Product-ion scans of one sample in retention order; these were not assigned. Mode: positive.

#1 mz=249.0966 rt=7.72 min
73.046, 36.7; 131.033, 67.5; 147.065, 100.0; 149.044, 37.9; 151.023, 38.6; 173.026, 38.1; 173.062, 45.4; 175.043, 47.6; 187.042, 80.7; 189.056, 47.3

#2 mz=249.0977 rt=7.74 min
73.047, 48.1; 131.034, 55.2; 133.049, 31.4; 147.065, 100.0; 149.044, 41.3; 151.023, 37.0; 173.063, 35.3; 175.043, 39.6; 187.042, 69.6; 189.058, 43.3

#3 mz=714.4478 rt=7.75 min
89.060, 13.2; 123.041, 11.6; 131.070, 11.3; 133.086, 15.9; 137.058, 10.0; 177.113, 12.4; 197.079, 10.9; 311.294, 37.7; 678.433, 10.8; 714.444, 100.0

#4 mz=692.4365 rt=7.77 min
89.059, 12.5; 123.042, 15.8; 131.070, 15.7; 133.086, 17.6; 177.112, 13.1; 197.080, 10.5; 209.080, 10.8; 311.295, 43.6; 312.300, 11.6; 692.434, 100.0

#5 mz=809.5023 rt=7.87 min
123.044, 4.8; 131.071, 16.4; 133.085, 6.6; 181.084, 5.1; 209.077, 5.8; 255.122, 4.4; 773.498, 4.6; 773.996, 4.9; 807.533, 4.5; 809.506, 100.0

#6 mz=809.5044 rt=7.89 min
123.041, 9.6; 123.081, 8.3; 131.070, 21.0; 133.086, 6.8; 137.057, 6.5; 181.085, 7.7; 237.108, 6.7; 773.490, 7.3; 807.486, 7.4; 809.506, 100.0

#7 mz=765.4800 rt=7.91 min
117.091, 6.2; 123.041, 12.2; 131.070, 20.6; 133.086, 7.5; 157.122, 6.5; 177.113, 5.2; 197.079, 6.1; 237.108, 5.0; 255.122, 5.1; 765.478, 100.0

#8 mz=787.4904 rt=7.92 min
123.042, 9.7; 131.069, 20.6; 133.086, 7.4; 137.059, 9.5; 181.085, 14.7; 197.076, 9.2; 209.077, 8.8; 223.092, 9.1; 237.111, 9.2; 787.491, 100.0

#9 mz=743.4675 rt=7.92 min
117.090, 6.8; 123.040, 10.6; 123.080, 6.5; 131.069, 11.7; 197.080, 8.9; 414.297, 8.6; 707.452, 7.0; 740.217, 7.6; 740.416, 7.9; 743.463, 100.0

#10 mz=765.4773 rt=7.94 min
123.040, 21.5; 123.079, 11.1; 131.070, 15.2; 133.086, 11.8; 137.058, 12.8; 197.079, 12.6; 237.108, 10.7; 329.158, 10.2; 729.968, 9.6; 765.478, 100.0

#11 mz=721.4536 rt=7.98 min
123.040, 15.6; 131.070, 9.4; 133.086, 15.8; 197.081, 8.6; 237.109, 8.7; 685.433, 9.8; 718.793, 9.8; 719.118, 10.5; 719.458, 16.1; 721.451, 100.0

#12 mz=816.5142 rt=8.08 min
123.041, 10.5; 131.069, 17.4; 133.085, 6.7; 181.084, 8.0; 184.076, 6.5; 197.078, 5.5; 209.077, 7.1; 443.227, 6.1; 780.500, 7.4; 816.510, 100.0

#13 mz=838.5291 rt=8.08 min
123.040, 11.7; 131.070, 11.3; 137.059, 9.8; 197.078, 9.7; 295.149, 9.4; 311.149, 8.1; 381.186, 8.6; 403.195, 9.9; 837.001, 8.5; 838.524, 100.0

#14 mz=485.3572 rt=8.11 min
123.041, 33.3; 123.080, 34.9; 137.095, 20.6; 163.074, 23.9; 181.083, 32.3; 195.100, 18.7; 209.078, 21.0; 223.093, 28.3; 237.109, 23.4; 485.358, 100.0

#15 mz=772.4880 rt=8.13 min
117.090, 5.0; 123.040, 10.6; 123.079, 6.7; 131.069, 9.7; 181.082, 5.0; 197.077, 6.3; 209.079, 5.6; 237.109, 5.8; 736.476, 5.2; 772.483, 100.0

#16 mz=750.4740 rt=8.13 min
123.042, 9.1; 123.080, 5.6; 131.070, 10.1; 133.084, 7.1; 137.055, 6.3; 195.099, 5.6; 197.079, 7.0; 223.096, 6.0; 714.461, 5.6; 750.470, 100.0

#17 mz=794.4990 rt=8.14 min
117.092, 8.3; 123.039, 11.8; 123.080, 10.1; 131.069, 10.2; 137.057, 10.8; 144.076, 8.3; 197.077, 8.9; 209.079, 8.6; 758.495, 9.1; 794.496, 100.0

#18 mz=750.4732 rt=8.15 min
97.064, 5.9; 123.040, 11.4; 131.069, 12.1; 137.056, 8.0; 181.083, 6.1; 209.078, 6.7; 255.118, 6.9; 369.189, 6.4; 385.178, 5.8; 750.470, 100.0

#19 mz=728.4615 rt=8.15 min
123.041, 11.3; 131.069, 9.7; 181.083, 8.4; 197.078, 7.1; 209.077, 8.0; 223.093, 6.3; 237.109, 6.8; 267.118, 7.1; 295.151, 6.2; 728.458, 100.0

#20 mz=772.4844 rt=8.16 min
123.040, 21.4; 123.080, 13.7; 131.070, 10.9; 137.057, 14.1; 197.078, 13.6; 209.076, 19.6; 211.093, 14.5; 237.108, 13.1; 255.121, 10.3; 772.484, 100.0

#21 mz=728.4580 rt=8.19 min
123.041, 12.9; 123.079, 9.3; 131.069, 9.0; 195.098, 8.1; 197.077, 8.3; 209.078, 10.1; 223.092, 8.7; 237.107, 8.0; 251.125, 7.9; 728.456, 100.0

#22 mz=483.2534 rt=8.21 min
123.041, 100.0; 123.080, 62.3; 181.082, 51.9; 195.098, 42.7; 197.077, 37.9; 209.076, 68.4; 235.126, 44.7; 237.109, 66.2; 251.122, 39.2; 295.151, 59.0

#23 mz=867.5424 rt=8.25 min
123.042, 6.0; 131.069, 12.6; 137.056, 6.2; 181.082, 5.3; 197.077, 7.3; 831.537, 5.3; 864.236, 8.3; 864.736, 4.3; 864.982, 5.4; 867.540, 100.0

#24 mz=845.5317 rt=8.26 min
123.041, 11.6; 123.080, 6.9; 131.069, 17.8; 137.056, 5.5; 181.085, 5.2; 209.076, 6.1; 255.120, 5.9; 842.222, 11.6; 842.471, 6.9; 845.528, 100.0

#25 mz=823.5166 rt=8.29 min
123.041, 5.0; 131.069, 13.5; 137.056, 7.5; 195.096, 6.3; 197.077, 4.9; 237.106, 4.8; 819.956, 4.4; 820.211, 6.3; 820.457, 8.2; 823.515, 100.0

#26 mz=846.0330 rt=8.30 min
123.040, 20.1; 123.080, 10.2; 131.070, 12.3; 195.098, 10.2; 197.076, 12.9; 209.078, 12.1; 842.219, 19.7; 842.478, 13.5; 842.721, 15.4; 846.027, 100.0

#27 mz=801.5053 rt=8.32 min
123.042, 6.8; 131.070, 9.4; 137.056, 8.4; 181.082, 5.2; 197.077, 5.9; 209.076, 9.6; 798.200, 9.1; 798.443, 7.7; 798.703, 5.0; 801.500, 100.0

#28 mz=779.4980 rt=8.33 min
123.040, 7.4; 131.070, 7.6; 137.055, 4.9; 181.084, 4.8; 197.077, 6.9; 237.108, 5.1; 776.186, 5.1; 776.436, 5.1; 776.683, 5.6; 779.489, 100.0

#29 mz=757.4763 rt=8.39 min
123.040, 13.6; 131.070, 8.1; 137.055, 9.6; 181.082, 10.2; 197.077, 11.1; 209.078, 17.9; 255.118, 11.0; 381.185, 8.7; 754.420, 9.1; 757.478, 100.0

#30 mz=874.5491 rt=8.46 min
97.063, 6.6; 123.041, 15.1; 123.079, 6.4; 131.069, 14.3; 181.082, 6.7; 195.098, 7.2; 197.076, 6.5; 209.076, 8.3; 237.109, 10.6; 874.548, 100.0

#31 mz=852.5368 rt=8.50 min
123.040, 7.1; 123.080, 7.3; 131.069, 15.2; 137.055, 6.2; 181.082, 8.3; 197.076, 7.5; 209.078, 6.9; 255.118, 6.9; 267.119, 6.8; 852.536, 100.0

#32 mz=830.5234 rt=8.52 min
123.040, 9.9; 123.079, 8.6; 131.068, 10.7; 137.056, 6.8; 181.082, 7.0; 193.081, 6.9; 197.076, 12.1; 209.076, 7.7; 455.222, 7.1; 830.521, 100.0

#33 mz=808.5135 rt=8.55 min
123.041, 10.5; 123.079, 8.2; 131.069, 9.2; 181.082, 8.5; 209.076, 6.2; 211.093, 6.9; 237.110, 8.0; 255.116, 7.5; 415.184, 5.5; 808.508, 100.0

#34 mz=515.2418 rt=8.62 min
123.040, 100.0; 123.079, 65.4; 137.056, 50.3; 181.080, 36.7; 195.096, 38.6; 197.078, 35.1; 209.076, 45.2; 237.108, 64.1; 255.118, 51.1; 267.120, 34.5

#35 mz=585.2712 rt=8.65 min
123.040, 14.7; 123.078, 9.8; 181.082, 8.8; 197.076, 8.9; 209.074, 11.4; 237.108, 11.0; 299.135, 100.0; 300.140, 21.8; 329.153, 11.1; 341.152, 9.1

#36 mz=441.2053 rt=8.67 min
109.100, 35.2; 123.040, 100.0; 123.079, 66.4; 137.055, 36.5; 181.082, 55.3; 193.081, 39.0; 197.077, 36.9; 209.076, 59.4; 235.127, 44.7; 237.108, 64.9

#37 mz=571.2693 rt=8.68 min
123.040, 100.0; 123.081, 45.2; 181.082, 41.7; 193.082, 43.5; 195.097, 47.7; 197.077, 55.9; 209.076, 41.0; 237.107, 62.6; 253.101, 44.5; 267.117, 45.0

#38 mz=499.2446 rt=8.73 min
123.040, 100.0; 123.079, 38.4; 137.054, 61.4; 181.082, 64.4; 195.096, 61.0; 197.075, 40.3; 223.090, 46.0; 237.104, 61.1; 255.116, 39.4; 295.148, 53.2

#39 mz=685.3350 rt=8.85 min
123.041, 51.3; 181.082, 34.7; 195.097, 27.5; 209.076, 30.2; 237.108, 34.0; 255.120, 31.3; 329.154, 26.9; 369.185, 34.4; 683.433, 89.0; 683.766, 100.0

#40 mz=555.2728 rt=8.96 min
123.040, 100.0; 123.080, 59.3; 137.056, 45.6; 181.081, 44.6; 193.082, 39.3; 195.096, 44.2; 209.075, 60.9; 237.109, 66.8; 295.113, 44.3; 295.149, 45.3

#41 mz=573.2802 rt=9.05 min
123.040, 100.0; 137.055, 38.1; 181.080, 75.7; 193.081, 33.3; 195.096, 49.0; 197.076, 53.2; 209.076, 43.1; 237.109, 38.1; 255.116, 39.7; 329.153, 90.1

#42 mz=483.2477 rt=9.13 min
123.039, 71.1; 123.079, 58.0; 137.055, 43.8; 163.071, 36.4; 181.081, 52.8; 209.076, 58.7; 223.092, 41.1; 235.127, 40.0; 237.106, 100.0; 483.253, 37.8

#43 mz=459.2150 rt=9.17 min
97.064, 29.3; 109.099, 29.3; 123.040, 100.0; 123.078, 57.6; 137.055, 60.4; 137.094, 36.7; 193.082, 29.2; 197.077, 46.2; 255.117, 72.6; 269.135, 37.0

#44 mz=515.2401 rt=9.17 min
123.040, 100.0; 123.079, 57.4; 137.055, 48.0; 181.081, 53.2; 195.097, 37.5; 197.077, 43.4; 209.075, 40.5; 237.108, 63.2; 255.119, 38.5; 267.117, 58.9

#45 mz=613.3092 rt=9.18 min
123.039, 100.0; 137.055, 50.4; 181.081, 71.6; 209.075, 64.1; 237.106, 58.7; 255.116, 58.9; 295.149, 67.8; 311.142, 64.8; 329.152, 86.2; 341.154, 67.2

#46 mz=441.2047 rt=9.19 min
97.064, 49.7; 121.061, 39.7; 123.040, 100.0; 123.080, 43.4; 181.081, 38.5; 195.099, 36.9; 209.077, 39.6; 237.107, 56.5; 251.122, 38.5; 267.119, 39.7

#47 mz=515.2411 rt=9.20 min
123.040, 100.0; 123.078, 60.0; 137.056, 62.7; 181.081, 51.9; 195.098, 44.9; 197.077, 63.6; 209.076, 49.5; 237.107, 60.9; 255.117, 56.3; 283.260, 41.0

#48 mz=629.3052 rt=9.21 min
123.041, 85.2; 137.056, 54.0; 181.082, 72.7; 195.097, 68.0; 197.076, 57.8; 209.076, 52.8; 255.118, 52.6; 323.144, 59.2; 325.157, 48.3; 329.155, 100.0

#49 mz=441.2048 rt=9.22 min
123.040, 100.0; 123.080, 46.3; 137.054, 35.2; 179.066, 39.9; 181.082, 32.7; 195.098, 38.5; 209.075, 40.4; 235.129, 35.6; 237.108, 51.2; 439.225, 31.1

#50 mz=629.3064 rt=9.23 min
123.040, 96.1; 123.079, 49.9; 181.082, 62.5; 195.095, 47.9; 197.075, 54.8; 209.076, 57.7; 237.108, 50.1; 255.119, 61.3; 329.154, 100.0; 341.153, 50.1

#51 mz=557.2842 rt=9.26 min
123.041, 100.0; 123.078, 44.6; 137.056, 61.5; 181.081, 67.9; 195.096, 58.1; 197.076, 50.8; 237.107, 50.5; 295.112, 53.5; 295.149, 51.8; 311.142, 56.2

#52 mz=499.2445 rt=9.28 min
123.040, 100.0; 123.079, 56.2; 137.056, 49.2; 179.102, 42.4; 181.082, 60.2; 195.098, 53.8; 197.076, 44.5; 209.077, 65.9; 237.107, 78.6; 295.151, 41.9

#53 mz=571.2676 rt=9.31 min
123.040, 100.0; 123.079, 59.0; 137.055, 62.4; 181.082, 61.4; 197.077, 41.1; 209.075, 49.4; 237.107, 58.5; 295.147, 54.2; 329.153, 42.7; 569.293, 44.8

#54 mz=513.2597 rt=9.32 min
123.040, 100.0; 123.078, 50.0; 137.056, 55.7; 181.083, 60.0; 197.077, 59.3; 209.076, 62.9; 237.107, 51.8; 255.119, 35.2; 267.118, 51.2; 283.260, 36.4

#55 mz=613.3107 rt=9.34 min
123.040, 100.0; 137.055, 58.8; 181.083, 56.0; 195.097, 55.9; 209.076, 48.7; 237.108, 71.1; 267.117, 42.2; 311.145, 52.3; 329.153, 76.3; 341.152, 47.2

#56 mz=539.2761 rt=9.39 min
123.040, 100.0; 123.079, 48.6; 137.055, 43.5; 181.082, 39.0; 209.078, 41.7; 223.093, 41.1; 237.108, 48.8; 267.119, 60.4; 282.278, 82.5; 295.149, 61.6

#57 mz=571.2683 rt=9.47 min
123.040, 100.0; 137.056, 46.2; 181.083, 78.5; 195.098, 57.4; 197.077, 46.9; 209.076, 57.5; 237.108, 49.2; 267.118, 42.6; 311.143, 43.8; 329.155, 65.6

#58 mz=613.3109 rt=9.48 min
123.039, 100.0; 137.056, 64.8; 181.082, 77.4; 197.077, 56.0; 209.077, 52.9; 237.108, 64.2; 255.117, 57.8; 295.148, 59.2; 311.143, 62.4; 329.154, 70.7

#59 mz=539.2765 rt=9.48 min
123.040, 100.0; 123.079, 41.9; 137.056, 43.1; 181.082, 62.9; 193.081, 39.3; 209.078, 43.2; 237.107, 72.1; 256.263, 40.8; 282.278, 71.6; 295.150, 55.3

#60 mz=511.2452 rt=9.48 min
123.041, 100.0; 123.078, 72.6; 137.055, 48.7; 179.065, 45.9; 181.081, 52.0; 209.075, 62.2; 237.108, 47.8; 256.262, 53.3; 267.117, 56.1; 511.252, 53.8

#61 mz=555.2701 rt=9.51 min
123.040, 100.0; 123.079, 53.6; 181.082, 80.0; 195.097, 55.2; 197.077, 59.7; 209.077, 53.6; 235.131, 47.4; 237.108, 70.1; 295.147, 65.0; 311.143, 44.1

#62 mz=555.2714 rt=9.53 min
123.040, 100.0; 123.078, 50.3; 137.056, 51.3; 181.082, 79.5; 193.081, 51.0; 195.098, 86.1; 197.077, 52.8; 209.075, 45.2; 237.108, 88.7; 311.144, 54.5

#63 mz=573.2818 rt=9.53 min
123.040, 92.4; 137.055, 44.5; 181.082, 47.3; 195.097, 46.7; 197.077, 62.7; 209.076, 50.5; 255.118, 47.6; 311.143, 44.9; 329.154, 100.0; 571.461, 64.9

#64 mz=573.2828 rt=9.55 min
123.040, 100.0; 123.079, 53.0; 137.056, 46.0; 181.081, 63.4; 197.076, 64.0; 209.077, 43.3; 255.118, 49.8; 311.143, 43.4; 329.154, 66.4; 571.465, 61.9

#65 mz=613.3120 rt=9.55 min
123.040, 88.7; 123.078, 60.4; 181.081, 100.0; 193.084, 54.8; 195.097, 72.8; 209.076, 72.1; 237.107, 57.2; 255.117, 49.0; 295.148, 64.8; 329.154, 71.7

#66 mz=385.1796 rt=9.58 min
97.064, 35.3; 123.041, 61.6; 123.079, 59.9; 137.057, 38.8; 179.067, 37.8; 181.080, 58.5; 183.062, 67.4; 197.075, 29.7; 237.109, 50.4; 255.117, 100.0

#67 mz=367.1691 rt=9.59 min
123.040, 83.4; 123.079, 77.3; 179.066, 67.8; 181.083, 44.0; 193.081, 38.7; 209.076, 60.4; 223.092, 41.0; 237.107, 100.0; 284.291, 55.9; 365.189, 39.4

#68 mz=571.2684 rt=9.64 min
123.040, 100.0; 137.056, 65.7; 181.083, 64.5; 197.076, 73.6; 209.076, 68.1; 237.109, 53.7; 251.122, 55.8; 295.149, 49.7; 311.146, 52.1; 329.154, 55.0

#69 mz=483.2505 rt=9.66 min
109.101, 53.5; 123.040, 100.0; 123.079, 63.8; 137.056, 39.5; 137.094, 38.4; 181.082, 68.3; 209.076, 59.3; 223.093, 36.7; 237.106, 49.8; 483.253, 43.4

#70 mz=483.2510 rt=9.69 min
123.040, 100.0; 123.079, 65.6; 137.056, 53.6; 179.067, 46.6; 181.081, 51.6; 193.081, 52.7; 195.097, 55.8; 209.076, 63.5; 235.130, 50.7; 237.108, 61.1

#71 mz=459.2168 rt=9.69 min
97.064, 65.5; 111.079, 32.3; 113.058, 31.9; 123.041, 100.0; 123.078, 83.3; 137.094, 56.4; 181.082, 44.9; 183.062, 31.8; 255.118, 52.4; 269.132, 35.4

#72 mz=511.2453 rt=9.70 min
123.041, 100.0; 123.078, 63.2; 137.055, 48.0; 181.081, 58.7; 193.082, 44.7; 209.076, 64.6; 221.112, 48.4; 237.109, 49.4; 267.121, 68.6; 283.260, 50.1

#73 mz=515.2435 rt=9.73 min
123.040, 100.0; 123.079, 50.7; 137.056, 48.9; 179.068, 34.6; 181.083, 63.0; 197.076, 54.3; 209.075, 38.7; 237.109, 44.4; 255.118, 50.1; 267.117, 35.2

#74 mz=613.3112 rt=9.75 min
123.040, 100.0; 123.079, 63.2; 137.056, 64.8; 181.082, 65.2; 195.098, 51.7; 237.108, 73.0; 255.118, 51.2; 295.150, 63.6; 329.156, 82.7; 341.153, 49.3

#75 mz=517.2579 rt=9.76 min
97.063, 47.6; 123.041, 87.9; 123.079, 67.8; 137.095, 48.4; 181.082, 58.1; 195.098, 47.8; 237.110, 41.3; 255.118, 42.1; 515.438, 100.0; 517.260, 39.9

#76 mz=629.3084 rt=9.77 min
123.040, 80.8; 123.079, 51.7; 137.056, 67.9; 181.081, 56.6; 195.098, 54.6; 197.076, 51.1; 209.076, 54.1; 255.120, 50.5; 323.144, 68.0; 329.154, 100.0

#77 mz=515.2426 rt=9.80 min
123.041, 100.0; 123.079, 70.6; 137.056, 58.7; 181.082, 54.1; 195.098, 34.3; 197.076, 48.3; 209.078, 40.2; 237.107, 43.9; 255.120, 41.2; 267.117, 37.7

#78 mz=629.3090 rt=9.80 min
123.040, 76.8; 123.079, 63.3; 137.056, 54.8; 181.082, 59.6; 197.075, 45.8; 209.076, 60.7; 237.107, 59.0; 255.116, 48.8; 311.141, 50.9; 329.155, 100.0

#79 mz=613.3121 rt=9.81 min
123.040, 100.0; 123.079, 50.3; 181.083, 58.0; 197.077, 60.3; 209.077, 57.5; 237.108, 84.4; 255.118, 60.0; 295.147, 50.0; 311.143, 70.3; 329.154, 79.8

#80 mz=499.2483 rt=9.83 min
123.041, 100.0; 123.079, 93.4; 181.082, 75.5; 193.083, 47.6; 195.098, 56.4; 197.077, 51.1; 237.107, 75.1; 251.124, 47.5; 255.118, 52.0; 295.148, 44.8

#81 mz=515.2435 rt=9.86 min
97.064, 56.2; 123.040, 100.0; 123.080, 79.1; 137.056, 66.2; 137.094, 59.8; 179.103, 55.7; 181.082, 92.4; 197.077, 72.9; 237.108, 70.1; 255.119, 71.8

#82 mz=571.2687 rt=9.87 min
123.040, 100.0; 123.080, 42.4; 137.056, 41.2; 181.083, 50.9; 195.097, 55.1; 197.077, 64.2; 209.075, 47.3; 237.108, 54.1; 295.151, 47.6; 329.154, 52.0

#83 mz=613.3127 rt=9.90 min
123.040, 100.0; 123.079, 88.6; 137.056, 60.9; 181.082, 76.3; 195.098, 62.9; 209.076, 66.9; 237.109, 61.7; 295.150, 57.0; 311.146, 60.5; 329.154, 85.0

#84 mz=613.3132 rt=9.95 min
123.041, 100.0; 123.079, 49.6; 137.056, 56.9; 181.083, 78.2; 197.077, 58.6; 209.077, 56.7; 237.108, 71.8; 295.149, 46.4; 311.143, 55.5; 329.154, 80.4

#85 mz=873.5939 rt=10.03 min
117.090, 7.3; 123.040, 6.4; 131.069, 7.1; 137.057, 6.0; 181.082, 7.7; 197.077, 7.3; 209.077, 8.8; 237.110, 6.4; 255.119, 6.3; 873.596, 100.0

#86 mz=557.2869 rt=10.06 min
123.041, 100.0; 123.079, 78.9; 179.104, 47.4; 181.082, 70.4; 195.098, 49.3; 209.076, 58.2; 223.093, 50.0; 237.108, 71.5; 255.119, 47.8; 295.148, 52.1

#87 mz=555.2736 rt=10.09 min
123.042, 67.9; 123.080, 100.0; 137.056, 50.3; 181.082, 51.2; 193.083, 64.1; 195.097, 69.0; 197.077, 51.9; 209.077, 61.4; 237.108, 54.1; 295.151, 73.1

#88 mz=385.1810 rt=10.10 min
121.100, 51.8; 123.039, 69.9; 123.079, 100.0; 124.085, 31.5; 137.095, 46.9; 181.082, 36.3; 183.062, 44.2; 197.077, 36.5; 237.110, 33.5; 255.119, 96.9

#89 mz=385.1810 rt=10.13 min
97.064, 40.4; 109.100, 40.8; 111.080, 46.4; 123.041, 74.7; 123.079, 89.7; 137.058, 40.1; 137.095, 42.0; 179.067, 36.7; 183.061, 55.0; 255.119, 100.0

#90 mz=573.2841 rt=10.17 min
97.064, 54.2; 123.041, 65.3; 123.080, 65.0; 139.073, 47.9; 181.083, 57.2; 195.098, 55.6; 197.077, 58.6; 237.110, 43.0; 295.151, 55.7; 329.154, 100.0

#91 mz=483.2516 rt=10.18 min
97.065, 29.9; 109.099, 26.2; 123.041, 56.5; 123.080, 61.6; 124.085, 100.0; 137.095, 46.0; 181.083, 41.2; 223.093, 32.7; 237.108, 50.8; 481.244, 29.2

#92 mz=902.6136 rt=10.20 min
97.064, 3.4; 117.091, 6.0; 123.041, 3.8; 123.079, 3.8; 131.068, 3.6; 137.057, 2.8; 175.132, 3.6; 233.175, 4.1; 455.223, 3.2; 902.616, 100.0

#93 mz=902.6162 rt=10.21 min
115.074, 4.1; 117.091, 5.2; 123.041, 4.2; 123.079, 5.3; 137.058, 4.1; 175.132, 5.7; 181.081, 4.0; 197.077, 3.4; 237.107, 3.6; 902.615, 100.0

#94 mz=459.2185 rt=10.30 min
97.065, 47.9; 121.100, 34.4; 123.041, 75.0; 123.080, 100.0; 124.086, 41.8; 137.057, 53.5; 139.072, 38.9; 179.105, 34.3; 197.077, 49.3; 255.118, 52.1

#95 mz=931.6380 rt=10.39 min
115.075, 4.1; 117.090, 3.3; 123.041, 4.3; 123.079, 3.4; 175.134, 2.9; 186.124, 4.0; 237.109, 3.6; 255.119, 3.0; 563.368, 2.5; 931.638, 100.0

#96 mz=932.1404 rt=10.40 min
113.058, 3.8; 117.090, 3.4; 123.040, 4.4; 123.081, 3.4; 175.132, 3.9; 181.084, 2.6; 197.078, 2.8; 209.078, 2.7; 930.636, 5.5; 932.140, 100.0

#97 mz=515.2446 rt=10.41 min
97.064, 46.6; 123.041, 100.0; 123.079, 89.5; 124.086, 90.6; 137.056, 49.6; 137.095, 54.2; 179.104, 44.7; 181.082, 79.1; 255.118, 61.6; 267.118, 43.5

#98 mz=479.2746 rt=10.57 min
95.084, 28.1; 97.064, 29.9; 109.101, 30.1; 123.041, 25.0; 123.079, 49.1; 124.086, 49.5; 224.118, 31.6; 225.125, 26.0; 237.108, 24.8; 479.278, 100.0

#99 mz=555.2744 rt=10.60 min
123.040, 78.8; 123.079, 100.0; 124.085, 73.3; 137.057, 49.7; 137.095, 42.0; 139.073, 56.8; 181.084, 62.9; 193.083, 43.4; 209.077, 38.9; 311.144, 41.7

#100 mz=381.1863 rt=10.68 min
97.064, 34.5; 109.100, 45.7; 123.080, 63.1; 123.118, 36.5; 124.086, 100.0; 137.097, 52.9; 163.112, 28.8; 195.099, 30.3; 209.077, 66.5; 381.183, 36.0

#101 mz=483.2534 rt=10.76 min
97.063, 15.4; 119.084, 15.7; 123.041, 26.6; 123.080, 39.9; 124.086, 100.0; 181.083, 29.7; 195.098, 18.2; 209.077, 18.2; 237.111, 25.8; 481.266, 20.0

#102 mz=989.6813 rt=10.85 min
115.074, 3.4; 117.090, 4.7; 157.103, 2.1; 157.121, 2.7; 175.133, 4.1; 181.086, 1.9; 557.289, 1.9; 621.407, 1.9; 622.025, 2.1; 989.682, 100.0

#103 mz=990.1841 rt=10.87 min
99.080, 3.2; 113.060, 2.6; 115.074, 2.6; 117.090, 3.7; 137.058, 2.6; 175.131, 4.5; 186.122, 2.7; 233.173, 3.2; 988.679, 3.2; 990.184, 100.0

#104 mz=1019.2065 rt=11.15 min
97.064, 2.9; 117.091, 4.9; 157.121, 2.9; 186.125, 4.5; 622.030, 3.3; 679.467, 3.3; 737.501, 4.0; 795.537, 3.6; 1017.698, 8.7; 1019.205, 100.0

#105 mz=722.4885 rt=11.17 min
439.203, 17.9; 495.265, 87.3; 496.270, 27.6; 551.328, 100.0; 552.331, 35.0; 607.391, 93.0; 608.393, 40.9; 663.451, 57.0; 664.457, 27.6; 685.433, 20.5

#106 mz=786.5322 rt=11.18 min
123.079, 9.6; 124.086, 100.0; 495.265, 32.6; 496.268, 9.8; 551.331, 34.6; 552.333, 16.7; 607.391, 43.3; 608.393, 14.5; 663.449, 37.1; 664.455, 11.7

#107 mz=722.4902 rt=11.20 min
439.205, 14.3; 495.265, 93.6; 496.270, 26.9; 551.328, 97.5; 552.333, 35.4; 607.389, 100.0; 608.393, 39.0; 663.452, 62.6; 664.456, 34.2; 685.434, 15.9

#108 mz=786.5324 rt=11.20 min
124.086, 100.0; 125.091, 6.7; 495.265, 28.2; 496.268, 7.7; 551.328, 37.6; 552.331, 15.0; 607.392, 47.7; 608.394, 23.7; 663.450, 37.4; 664.458, 14.1

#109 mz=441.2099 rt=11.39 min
97.064, 24.7; 115.076, 22.1; 121.100, 22.6; 123.041, 50.4; 123.080, 56.9; 124.086, 100.0; 137.095, 28.6; 139.076, 21.5; 181.083, 23.2; 255.119, 19.9

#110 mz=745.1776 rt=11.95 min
123.042, 8.3; 137.057, 10.9; 195.101, 7.3; 209.080, 6.5; 237.113, 6.1; 255.120, 10.1; 329.160, 8.0; 385.182, 7.7; 387.202, 8.2; 745.178, 100.0

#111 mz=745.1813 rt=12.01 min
137.058, 4.5; 181.083, 4.2; 183.062, 3.8; 197.078, 5.9; 237.108, 3.7; 255.122, 7.2; 329.161, 9.3; 385.184, 6.6; 387.200, 6.3; 745.180, 100.0

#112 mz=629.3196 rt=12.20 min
123.042, 81.3; 137.057, 49.0; 197.080, 42.1; 209.080, 62.0; 237.112, 43.8; 253.107, 35.5; 255.121, 64.6; 295.156, 41.9; 311.149, 38.2; 329.160, 100.0

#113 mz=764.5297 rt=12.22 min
123.043, 7.5; 181.085, 7.1; 197.079, 7.5; 209.079, 6.1; 211.094, 6.0; 255.124, 8.9; 329.160, 6.1; 762.511, 7.7; 762.762, 6.1; 764.530, 100.0

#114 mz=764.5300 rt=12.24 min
123.042, 8.5; 181.086, 5.3; 209.081, 5.4; 255.123, 5.3; 329.161, 5.5; 403.199, 5.8; 762.007, 5.3; 762.262, 9.2; 762.511, 5.5; 764.530, 100.0

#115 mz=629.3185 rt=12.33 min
123.042, 54.9; 181.086, 39.7; 197.080, 37.2; 209.080, 38.8; 255.123, 46.8; 311.151, 43.9; 323.151, 33.3; 325.166, 36.3; 329.160, 100.0; 341.159, 33.3

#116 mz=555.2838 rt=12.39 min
123.042, 97.5; 181.085, 53.5; 195.101, 45.7; 197.081, 39.3; 209.079, 41.3; 237.113, 100.0; 267.125, 38.5; 295.155, 46.7; 309.170, 36.2; 311.150, 47.2

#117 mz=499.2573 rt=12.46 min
123.043, 100.0; 137.058, 36.5; 179.071, 43.6; 181.085, 68.4; 209.081, 43.7; 223.096, 37.4; 237.115, 68.4; 255.124, 47.3; 295.155, 42.2; 497.275, 38.2

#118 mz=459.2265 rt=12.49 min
123.043, 100.0; 137.059, 39.3; 181.084, 44.9; 183.064, 30.1; 195.101, 30.1; 197.080, 67.7; 223.097, 35.6; 237.112, 33.1; 255.126, 58.7; 269.138, 31.5

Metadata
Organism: Homo sapiens
MS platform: maXis
Extract: 90% ethanol, resuspended in 50% methanol
Method: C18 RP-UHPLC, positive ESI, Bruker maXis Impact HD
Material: feces (swab extract)
Dataset: feeding study
MassIVE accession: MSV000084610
